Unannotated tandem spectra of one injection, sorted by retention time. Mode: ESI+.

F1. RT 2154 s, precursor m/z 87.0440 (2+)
70.0652(100), 87.0441(81), 59.0494(12), 59.0607(7), 69.0336(5), 53.0389(2)

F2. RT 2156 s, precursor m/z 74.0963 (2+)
74.0964(100), 57.0338(9), 56.0498(6), 91.6225(1)

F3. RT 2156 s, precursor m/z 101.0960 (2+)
57.0702(100), 55.0546(27), 59.0606(12), 59.0494(7), 53.0025(6), 119.0189(4), 60.0446(3), 56.0498(3), 72.0808(2), 83.0491(2)

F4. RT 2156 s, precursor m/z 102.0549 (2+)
56.0498(100), 84.0444(27), 102.0550(19), 58.0735(14), 60.0446(14), 60.0810(12), 57.0702(12), 74.0600(7), 58.0654(4), 84.0808(3)

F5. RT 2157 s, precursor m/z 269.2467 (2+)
139.0026(100), 157.0132(34), 69.0699(32), 57.0702(30), 83.0855(26), 111.0076(22), 81.0699(21), 97.1012(21), 121.1012(18), 95.0855(16)

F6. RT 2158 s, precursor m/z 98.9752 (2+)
56.9651(100), 98.9753(63), 116.9859(40), 71.0492(2)

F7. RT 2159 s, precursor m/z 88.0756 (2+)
88.0757(100), 70.0652(30), 72.9980(3), 60.0446(3), 71.0492(2), 71.0685(1), 56.0498(1)

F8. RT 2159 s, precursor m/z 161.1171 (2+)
119.0190(100), 87.0441(40), 137.0295(27), 133.0647(25), 101.0083(17), 119.0856(12), 133.1012(10), 105.0699(9), 179.0399(7), 57.0701(3)

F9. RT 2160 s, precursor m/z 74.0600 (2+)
74.0600(100), 57.0338(26), 56.0498(13)

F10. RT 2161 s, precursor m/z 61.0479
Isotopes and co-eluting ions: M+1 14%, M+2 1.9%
61.0480(100), 61.0417(17)

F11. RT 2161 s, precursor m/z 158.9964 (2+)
98.9753(100), 116.9859(75), 134.9964(37), 72.0444(12), 56.9651(10), 131.0855(7), 117.9892(6), 99.9787(6), 114.0549(5), 153.0071(4)

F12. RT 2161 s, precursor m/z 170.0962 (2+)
170.0964(100), 111.0917(17), 93.0573(9), 92.0494(8), 70.0652(2), 68.0495(1), 145.9665(1), 175.9719(1)

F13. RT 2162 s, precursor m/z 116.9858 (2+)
98.9753(100), 116.9859(76), 56.9651(41), 134.9965(39), 72.0444(7), 59.0606(3), 100.1120(2), 57.9350(2), 58.0654(2), 72.0808(1)

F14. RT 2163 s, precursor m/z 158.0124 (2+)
98.9753(100), 116.9859(68), 134.9964(28), 116.9719(18), 152.9692(6), 56.9651(6), 153.0070(3), 134.9586(2), 116.0020(2), 57.9350(2)

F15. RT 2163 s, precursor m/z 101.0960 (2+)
57.0702(100), 55.0546(31), 59.0606(12), 53.0026(6), 59.0494(6), 119.0189(5), 56.0498(3), 60.0446(2), 58.9610(2), 83.0491(2)

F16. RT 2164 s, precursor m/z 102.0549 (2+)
56.0498(100), 84.0444(28), 102.0550(21), 57.0702(14), 60.0446(14), 58.0735(13), 60.0810(13), 74.0600(7), 85.0284(4), 74.0964(3)

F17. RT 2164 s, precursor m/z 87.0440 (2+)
70.0652(100), 87.0441(79), 59.0494(14), 59.0606(6), 69.0336(2), 60.0446(1), 58.0654(1), 53.0025(1)

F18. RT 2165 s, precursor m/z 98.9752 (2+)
56.9651(100), 98.9753(62), 116.9859(38), 71.0492(2)

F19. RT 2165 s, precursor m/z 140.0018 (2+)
98.9753(100), 116.9859(82), 134.9964(39), 56.9651(13), 153.0070(3), 91.6219(1)

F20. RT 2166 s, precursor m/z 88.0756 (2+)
88.0757(100), 70.0652(28), 72.9981(4), 60.0446(3), 71.0491(2), 76.5152(1), 56.9651(1), 71.0686(1), 56.0498(1), 53.0389(1)

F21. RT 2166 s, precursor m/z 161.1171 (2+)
119.0190(100), 87.0441(52), 133.0648(41), 137.0296(36), 101.0083(20), 105.0700(16), 119.0856(15), 57.0702(11), 133.1012(9), 179.0401(9)

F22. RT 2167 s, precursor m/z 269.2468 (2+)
139.0027(100), 157.0132(33), 57.0702(31), 69.0700(29), 83.0855(25), 97.1012(22), 111.0077(18), 135.1169(18), 81.0699(17), 95.0855(17)

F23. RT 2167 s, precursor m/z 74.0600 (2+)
74.0601(100), 57.0338(27), 56.0498(11)

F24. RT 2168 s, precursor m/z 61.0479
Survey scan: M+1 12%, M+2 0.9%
61.0480(100), 61.0417(17)

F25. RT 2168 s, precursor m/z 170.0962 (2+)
170.0965(100), 111.0917(13), 92.0495(8), 93.0573(8), 70.0652(2), 68.0495(1), 59.0606(1)

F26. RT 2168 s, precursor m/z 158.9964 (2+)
98.9753(100), 116.9859(82), 134.9965(44), 56.9651(10), 72.0444(9), 117.9892(7), 99.9787(7), 153.0070(5), 114.0551(5), 131.0855(4)

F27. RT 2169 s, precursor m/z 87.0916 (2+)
87.0917(100), 70.0652(66), 59.0494(11), 59.0607(5), 69.0335(3), 53.0389(2), 60.0446(1)

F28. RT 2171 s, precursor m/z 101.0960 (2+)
57.0702(100), 55.0545(29), 59.0606(12), 59.0494(7), 53.0025(6), 119.0190(5), 56.0497(3), 60.0446(2), 58.9611(2), 83.0491(2)

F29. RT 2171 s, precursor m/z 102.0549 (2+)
56.0498(100), 84.0444(29), 102.0549(21), 60.0446(16), 58.0735(14), 60.0810(13), 57.0702(12), 74.0600(6), 85.0284(4), 84.0808(3)

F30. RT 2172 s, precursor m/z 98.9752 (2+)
56.9650(100), 98.9753(62), 116.9858(39), 71.0492(2)

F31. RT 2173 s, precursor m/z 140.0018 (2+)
98.9753(100), 116.9858(83), 134.9964(43), 56.9650(15), 153.0069(4), 83.0491(2)

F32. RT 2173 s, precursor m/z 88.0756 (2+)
88.0756(100), 70.0652(28), 60.0446(3), 72.9981(3), 71.0492(2), 56.0497(1), 71.0685(1), 53.0389(1), 56.9651(1)

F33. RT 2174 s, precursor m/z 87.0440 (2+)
70.0652(100), 87.0440(75), 59.0494(12), 69.0336(7), 59.0606(5), 53.0389(2), 60.0446(1)

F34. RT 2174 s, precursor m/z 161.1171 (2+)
119.0190(100), 87.0440(40), 133.0647(31), 137.0296(26), 101.0084(16), 119.0854(13), 133.1013(11), 105.0699(9), 57.0702(7), 179.0403(6)

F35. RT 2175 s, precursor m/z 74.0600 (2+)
74.0600(100), 57.0338(26), 56.0498(15), 59.0368(2)

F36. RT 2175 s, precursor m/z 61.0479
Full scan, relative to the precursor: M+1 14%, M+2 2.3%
61.0479(100), 61.0416(18)

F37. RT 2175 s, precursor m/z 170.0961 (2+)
170.0963(100), 111.0916(13), 93.0572(9), 92.0494(9), 70.0651(3), 68.0495(1), 59.0606(1), 175.9720(1)

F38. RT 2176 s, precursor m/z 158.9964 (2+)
98.9753(100), 116.9859(81), 134.9964(38), 72.0444(11), 56.9651(11), 99.9787(8), 131.0856(6), 117.9891(6), 114.0549(6), 153.0070(5)

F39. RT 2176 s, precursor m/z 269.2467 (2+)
139.0026(100), 57.0701(31), 157.0132(31), 69.0699(28), 83.0855(25), 97.1012(22), 111.0076(21), 135.1168(18), 81.0699(17), 95.0855(13)

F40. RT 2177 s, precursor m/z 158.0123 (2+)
98.9753(100), 116.9858(77), 134.9964(35), 116.9719(21), 152.9692(7), 56.9650(6), 153.0070(4), 134.9586(2), 131.9954(2), 93.9559(2)

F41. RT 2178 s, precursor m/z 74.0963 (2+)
74.0964(100), 57.0338(11), 56.0498(4), 91.6227(1)

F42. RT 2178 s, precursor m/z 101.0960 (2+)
57.0701(100), 55.0545(30), 59.0606(11), 59.0494(6), 53.0025(6), 119.0189(5), 56.0498(3), 83.0491(2), 60.0446(2), 58.9611(2)

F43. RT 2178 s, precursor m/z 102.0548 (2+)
56.0498(100), 84.0444(24), 102.0549(24), 60.0810(15), 60.0446(15), 58.0735(12), 57.0701(10), 74.0600(6), 84.0807(4), 85.0284(3)

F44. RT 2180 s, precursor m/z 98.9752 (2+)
56.9651(100), 98.9753(61), 116.9859(40), 71.0492(2)

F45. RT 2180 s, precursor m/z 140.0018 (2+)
98.9753(100), 116.9859(78), 134.9965(41), 56.9651(14), 153.0069(5)

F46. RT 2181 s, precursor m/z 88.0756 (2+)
88.0757(100), 70.0652(28), 72.9981(3), 60.0446(3), 71.0492(3), 56.0498(1), 71.0685(1), 76.5151(1)

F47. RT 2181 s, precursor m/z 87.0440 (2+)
70.0652(100), 87.0441(68), 59.0494(13), 59.0607(7), 69.0335(4), 53.0389(3), 58.0654(1), 60.0446(1)

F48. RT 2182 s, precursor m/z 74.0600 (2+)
74.0601(100), 57.0338(27), 56.0498(13)

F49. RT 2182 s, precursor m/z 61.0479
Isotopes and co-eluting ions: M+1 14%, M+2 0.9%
61.0480(100), 61.0417(18)

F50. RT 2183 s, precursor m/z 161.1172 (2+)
119.0190(100), 87.0441(47), 133.0649(43), 137.0296(33), 119.0857(18), 101.0083(13), 105.0699(12), 179.0403(10), 143.0358(5), 119.9677(5)

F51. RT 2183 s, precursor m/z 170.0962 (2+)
170.0964(100), 111.0917(12), 92.0494(8), 93.0573(6), 70.0653(2), 68.0496(1)

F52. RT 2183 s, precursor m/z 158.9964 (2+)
98.9753(100), 116.9859(73), 134.9965(39), 72.0444(12), 56.9651(11), 131.0856(8), 117.9892(6), 99.9787(5), 114.0550(5), 153.0069(4)

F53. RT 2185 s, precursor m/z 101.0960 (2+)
57.0702(100), 55.0546(31), 59.0606(11), 59.0494(7), 53.0026(7), 119.0190(4), 56.0498(2), 83.0491(2), 60.0447(2), 58.9610(2)

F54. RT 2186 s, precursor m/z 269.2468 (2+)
139.0026(100), 157.0132(36), 69.0700(29), 57.0702(28), 83.0855(27), 111.0077(23), 97.1012(22), 81.0699(19), 95.0855(17), 121.1012(17)

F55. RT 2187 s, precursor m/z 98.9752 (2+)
56.9651(100), 98.9753(62), 116.9859(39), 71.0492(2)

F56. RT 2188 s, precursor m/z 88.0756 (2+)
88.0757(100), 70.0652(31), 72.9981(4), 60.0446(3), 71.0492(2), 71.0685(1), 76.5151(1), 56.9650(1)

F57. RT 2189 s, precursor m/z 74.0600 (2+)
74.0600(100), 57.0338(28), 56.0498(14)

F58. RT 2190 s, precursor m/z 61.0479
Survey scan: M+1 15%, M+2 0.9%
61.0480(100), 61.0417(17)

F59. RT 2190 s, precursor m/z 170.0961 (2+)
170.0964(100), 111.0917(13), 92.0494(9), 93.0573(8), 70.0651(2), 68.0495(1)

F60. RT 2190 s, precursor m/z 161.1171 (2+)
119.0189(100), 87.0440(49), 133.0647(38), 137.0295(38), 105.0698(18), 101.0083(16), 179.0398(12), 119.0855(11), 133.1012(10), 143.0357(8)

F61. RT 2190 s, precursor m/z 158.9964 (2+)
98.9753(100), 116.9859(79), 134.9964(42), 72.0444(13), 56.9651(9), 131.0854(7), 99.9787(7), 117.9892(6), 114.0549(4), 153.0069(4)

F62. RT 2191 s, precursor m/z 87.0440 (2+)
70.0652(100), 87.0440(74), 59.0494(12), 59.0606(6), 69.0335(5), 53.0389(2), 58.0653(2)

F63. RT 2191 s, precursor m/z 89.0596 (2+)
89.0597(100), 72.0444(16), 58.0291(6), 72.0807(4), 98.9767(3), 73.5380(3), 93.8445(3), 73.1265(3), 105.1536(3), 76.7639(2)

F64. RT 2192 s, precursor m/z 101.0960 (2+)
57.0702(100), 55.0546(29), 59.0606(10), 59.0494(7), 53.0026(6), 119.0189(4), 56.0498(3), 60.0447(2), 83.0492(2), 84.0443(2)

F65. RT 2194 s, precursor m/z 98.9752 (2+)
56.9651(100), 98.9753(62), 116.9858(39), 71.0491(2)

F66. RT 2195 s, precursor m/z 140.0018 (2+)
98.9753(100), 116.9858(77), 134.9964(39), 56.9650(15), 153.0070(4), 91.6224(1)

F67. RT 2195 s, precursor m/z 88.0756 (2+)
88.0757(100), 70.0652(30), 72.9981(3), 60.0446(2), 71.0492(2), 56.0498(1), 76.5151(1), 68.0495(1)

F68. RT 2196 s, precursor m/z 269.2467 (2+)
139.0026(100), 157.0131(31), 69.0699(30), 57.0701(26), 83.0855(25), 97.1012(20), 121.1011(19), 135.1168(19), 111.0076(19), 81.0698(17)

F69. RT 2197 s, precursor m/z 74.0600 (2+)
74.0600(100), 57.0338(26), 56.0498(11)

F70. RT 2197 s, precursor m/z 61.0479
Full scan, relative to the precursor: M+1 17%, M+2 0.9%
61.0480(100), 61.0417(18)

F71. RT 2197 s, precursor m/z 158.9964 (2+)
98.9753(100), 116.9859(83), 134.9964(39), 56.9651(11), 72.0444(11), 99.9787(7), 131.0855(6), 117.9892(5), 114.0550(5), 153.9670(4)

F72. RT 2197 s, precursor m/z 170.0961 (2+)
170.0964(100), 111.0917(13), 92.0495(8), 93.0573(8), 70.0652(2), 59.0606(1), 68.0495(1), 175.9718(1)

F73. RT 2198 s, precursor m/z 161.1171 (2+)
119.0190(100), 87.0441(46), 133.0648(36), 137.0296(26), 105.0699(21), 119.0855(16), 101.0083(15), 133.1014(12), 179.0402(9), 91.6235(6)

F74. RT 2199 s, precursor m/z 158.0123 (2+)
98.9753(100), 116.9858(78), 134.9964(38), 116.9719(23), 152.9692(9), 56.9650(7), 153.0070(4), 134.9586(3), 131.9953(2), 57.9350(2)

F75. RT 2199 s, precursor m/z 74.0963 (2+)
74.0964(100), 57.0338(9), 56.0498(4), 91.6215(1)

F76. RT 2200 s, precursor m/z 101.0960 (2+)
57.0702(100), 55.0545(28), 59.0606(12), 53.0025(7), 59.0494(7), 119.0190(4), 60.0446(3), 56.0498(2), 83.0491(2), 58.9610(2)

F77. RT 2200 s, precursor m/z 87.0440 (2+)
70.0652(100), 87.0440(74), 59.0494(13), 59.0606(6), 69.0336(5), 53.0389(2), 53.0025(1), 91.6222(1)

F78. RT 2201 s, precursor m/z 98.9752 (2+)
56.9650(100), 98.9753(58), 116.9858(39), 71.0491(2)

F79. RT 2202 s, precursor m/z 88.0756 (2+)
88.0757(100), 70.0652(30), 72.9980(4), 60.0446(3), 71.0492(1), 56.0498(1), 53.0389(1)

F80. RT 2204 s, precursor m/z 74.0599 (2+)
74.0600(100), 57.0338(29), 56.0498(13)

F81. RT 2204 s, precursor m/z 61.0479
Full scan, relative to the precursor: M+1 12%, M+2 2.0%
61.0479(100), 61.0417(17)

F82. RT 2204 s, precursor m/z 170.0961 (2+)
170.0964(100), 111.0916(13), 92.0494(8), 93.0573(8), 70.0652(2), 163.9770(1), 68.0495(1)

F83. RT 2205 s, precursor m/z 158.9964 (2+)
98.9753(100), 116.9859(82), 134.9965(41), 72.0444(13), 56.9651(11), 99.9787(7), 131.0856(7), 114.0550(7), 117.9892(5), 153.0072(5)

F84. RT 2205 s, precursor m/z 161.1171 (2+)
119.0189(100), 87.0440(50), 133.0647(37), 137.0295(31), 101.0084(16), 105.0698(15), 119.0855(13), 133.1010(11), 57.0701(9), 143.0358(8)

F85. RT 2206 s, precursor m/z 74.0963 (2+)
74.0964(100), 57.0338(10), 56.0498(4)

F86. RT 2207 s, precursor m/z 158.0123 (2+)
98.9753(100), 116.9858(76), 134.9964(35), 116.9719(22), 152.9691(9), 56.9650(7), 153.0070(4), 134.9586(2), 131.9953(2), 134.0124(2)

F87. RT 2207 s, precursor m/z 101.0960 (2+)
57.0701(100), 55.0545(31), 59.0606(11), 59.0494(8), 53.0025(7), 119.0189(4), 60.0446(3), 56.0498(2), 83.0491(2), 58.9611(2)

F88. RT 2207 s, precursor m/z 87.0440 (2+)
70.0652(100), 87.0440(89), 59.0494(15), 59.0606(8), 69.0336(8), 53.0389(2), 53.0025(1)

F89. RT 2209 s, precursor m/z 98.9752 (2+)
56.9650(100), 98.9753(64), 116.9858(42), 71.0491(2)

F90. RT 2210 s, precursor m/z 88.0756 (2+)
88.0757(100), 70.0652(30), 72.9980(3), 60.0446(3), 71.0491(1), 56.0498(1), 76.5151(1), 71.0685(1)

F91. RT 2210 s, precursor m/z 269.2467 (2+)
139.0026(100), 157.0132(33), 69.0699(32), 83.0855(32), 57.0702(28), 111.0076(23), 81.0699(21), 97.1012(20), 95.0855(19), 121.1012(17)

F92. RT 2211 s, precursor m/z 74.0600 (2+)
74.0600(100), 57.0338(27), 56.0498(14)

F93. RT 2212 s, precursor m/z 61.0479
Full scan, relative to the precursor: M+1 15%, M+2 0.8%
61.0480(100), 61.0417(18)

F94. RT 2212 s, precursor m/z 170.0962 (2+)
170.0964(100), 111.0917(13), 93.0572(8), 92.0495(8), 70.0652(2), 68.0495(1), 59.0606(1)

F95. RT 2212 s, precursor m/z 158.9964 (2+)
98.9753(100), 116.9859(79), 134.9964(39), 72.0444(13), 56.9651(10), 131.0856(6), 99.9786(6), 117.9892(6), 114.0549(5), 153.0069(4)

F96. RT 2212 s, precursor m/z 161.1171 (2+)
119.0189(100), 87.0441(45), 133.0648(37), 137.0295(30), 119.0855(17), 101.0084(16), 105.0698(15), 133.1013(11), 91.6221(10), 143.0358(8)

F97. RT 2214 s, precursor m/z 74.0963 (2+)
74.0964(100), 57.0338(9), 56.0498(4)

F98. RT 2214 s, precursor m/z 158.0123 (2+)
98.9753(100), 116.9859(79), 134.9964(39), 116.9719(23), 152.9692(8), 56.9651(6), 153.0070(4), 131.9954(3), 134.9586(2), 57.9350(2)

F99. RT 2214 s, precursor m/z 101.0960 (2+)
57.0702(100), 55.0546(30), 59.0606(12), 53.0025(7), 59.0494(6), 119.0189(4), 60.0446(3), 56.0498(2), 83.0491(2), 58.9611(2)

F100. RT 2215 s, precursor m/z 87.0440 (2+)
70.0652(100), 87.0440(92), 59.0494(14), 59.0606(7), 69.0334(7), 58.0654(2), 53.0389(2), 53.0025(1)

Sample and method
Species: Mus musculus
Mass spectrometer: Thermo Exactive Plus Orbitrap
Treatment: LPS
Method: HILIC, positive mode
Genotype: wild type
Material: bone marrow-derived macrophages
Time: 9 h
Run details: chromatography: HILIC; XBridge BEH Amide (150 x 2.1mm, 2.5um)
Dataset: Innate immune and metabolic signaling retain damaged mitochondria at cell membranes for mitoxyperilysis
